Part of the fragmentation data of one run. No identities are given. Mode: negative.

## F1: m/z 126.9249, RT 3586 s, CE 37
126.9053 -- 9999

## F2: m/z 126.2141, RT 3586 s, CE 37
67.3298 -- 4902
77.3412 -- 5380
82.8734 -- 5302
95.7554 -- 4829
126.2141 -- 9999

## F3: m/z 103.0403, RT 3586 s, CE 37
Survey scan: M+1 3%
59.0138 -- 9999
99.8726 -- 444
103.0404 -- 453

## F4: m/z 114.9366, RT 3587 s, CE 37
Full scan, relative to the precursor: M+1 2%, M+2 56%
54.7847 -- 513
114.9367 -- 9999

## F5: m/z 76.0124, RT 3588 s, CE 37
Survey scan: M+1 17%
53.5494 -- 948
70.7132 -- 7934
76.0123 -- 9999

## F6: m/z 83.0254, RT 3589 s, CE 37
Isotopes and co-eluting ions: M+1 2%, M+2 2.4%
51.5711 -- 588
58.6142 -- 581
73.0233 -- 752
77.4851 -- 674
79.9781 -- 563
80.7483 -- 640
83.0254 -- 9999

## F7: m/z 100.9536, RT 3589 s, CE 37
84.9514 -- 9999

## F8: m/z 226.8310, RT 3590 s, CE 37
69.9900 -- 385
99.9261 -- 3686
196.8242 -- 420
226.8311 -- 9999

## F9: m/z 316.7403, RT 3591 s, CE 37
75.0867 -- 337
75.9956 -- 331
126.9055 -- 2695
316.7406 -- 9999

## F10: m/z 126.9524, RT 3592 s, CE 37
126.9054 -- 9999

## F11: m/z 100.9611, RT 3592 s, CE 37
84.9514 -- 9999

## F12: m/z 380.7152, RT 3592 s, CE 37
126.9054 -- 9999
380.7157 -- 1366

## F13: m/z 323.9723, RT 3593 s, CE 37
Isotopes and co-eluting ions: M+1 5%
71.9911 -- 924
126.9055 -- 9999
165.8915 -- 284
176.0364 -- 209
251.9513 -- 513

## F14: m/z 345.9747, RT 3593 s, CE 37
62.5134 -- 1961
100.9465 -- 9999
108.2993 -- 2109
189.6116 -- 2383
244.1495 -- 1974
318.6902 -- 2044

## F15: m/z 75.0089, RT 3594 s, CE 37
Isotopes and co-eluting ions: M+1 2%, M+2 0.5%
72.9934 -- 644
75.0089 -- 9999

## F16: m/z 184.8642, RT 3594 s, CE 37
71.0474 -- 969
71.0515 -- 1440
126.9054 -- 9999
166.1190 -- 384
184.8642 -- 4074

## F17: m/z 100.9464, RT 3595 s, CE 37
84.9515 -- 410
100.9465 -- 9999

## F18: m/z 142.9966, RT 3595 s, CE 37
51.8867 -- 1839
71.0588 -- 9999
71.2085 -- 2085
75.0089 -- 4470
97.7533 -- 1833
109.2099 -- 1763

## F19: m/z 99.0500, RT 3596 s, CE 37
82.9544 -- 9999

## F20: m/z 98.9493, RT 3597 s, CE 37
82.9544 -- 473
98.9493 -- 9999

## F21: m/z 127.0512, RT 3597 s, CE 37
126.9054 -- 9999

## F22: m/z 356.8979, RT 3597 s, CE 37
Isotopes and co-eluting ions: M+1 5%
53.6672 -- 237
53.7342 -- 213
63.1367 -- 220
65.2982 -- 207
69.4517 -- 225
78.3463 -- 222
79.9581 -- 228
126.9053 -- 9999
154.9120 -- 222

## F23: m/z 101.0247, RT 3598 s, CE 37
84.9514 -- 9999

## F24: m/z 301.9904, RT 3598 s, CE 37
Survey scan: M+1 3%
72.6087 -- 380
72.6122 -- 358
122.9982 -- 371
126.9053 -- 9999
136.4365 -- 313
137.8388 -- 300

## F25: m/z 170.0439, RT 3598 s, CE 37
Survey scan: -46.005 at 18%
74.7248 -- 811
78.2874 -- 831
102.0562 -- 9999
122.2233 -- 914
122.2321 -- 976
159.4349 -- 932

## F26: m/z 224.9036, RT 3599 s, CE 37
83.6832 -- 278
126.9054 -- 9999

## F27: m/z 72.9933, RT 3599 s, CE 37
58.1133 -- 8242
65.1843 -- 7963
68.4562 -- 8506
72.9934 -- 9999

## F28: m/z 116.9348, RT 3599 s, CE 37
73.0298 -- 3459
83.0008 -- 826
116.9352 -- 9999

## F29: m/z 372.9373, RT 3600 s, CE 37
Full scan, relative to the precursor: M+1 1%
70.8368 -- 1143
72.6691 -- 208
97.3834 -- 296
126.9054 -- 9999

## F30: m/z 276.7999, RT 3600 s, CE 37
126.9054 -- 9999
276.8001 -- 9355

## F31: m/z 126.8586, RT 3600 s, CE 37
126.9054 -- 9999

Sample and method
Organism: Mus musculus
MS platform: Thermo Q Exactive Plus Orbitrap
Study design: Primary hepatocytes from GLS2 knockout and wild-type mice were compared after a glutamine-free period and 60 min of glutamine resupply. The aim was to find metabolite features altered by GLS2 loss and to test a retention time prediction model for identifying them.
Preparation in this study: Hepatocytes extracted on dry ice with 80:20 methanol:water, dried, reconstituted in acetonitrile:methanol:water; mixed mode HILICpak VT50 2D column, Q Exactive Plus, negative ESI, full MS 65-975 m/z.
Treatment: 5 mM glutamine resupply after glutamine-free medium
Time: 60 min after glutamine
Material: primary hepatocytes
Genotype: wild type
Dataset: GLS2KO vs WT mouse hepatocytes
Accession: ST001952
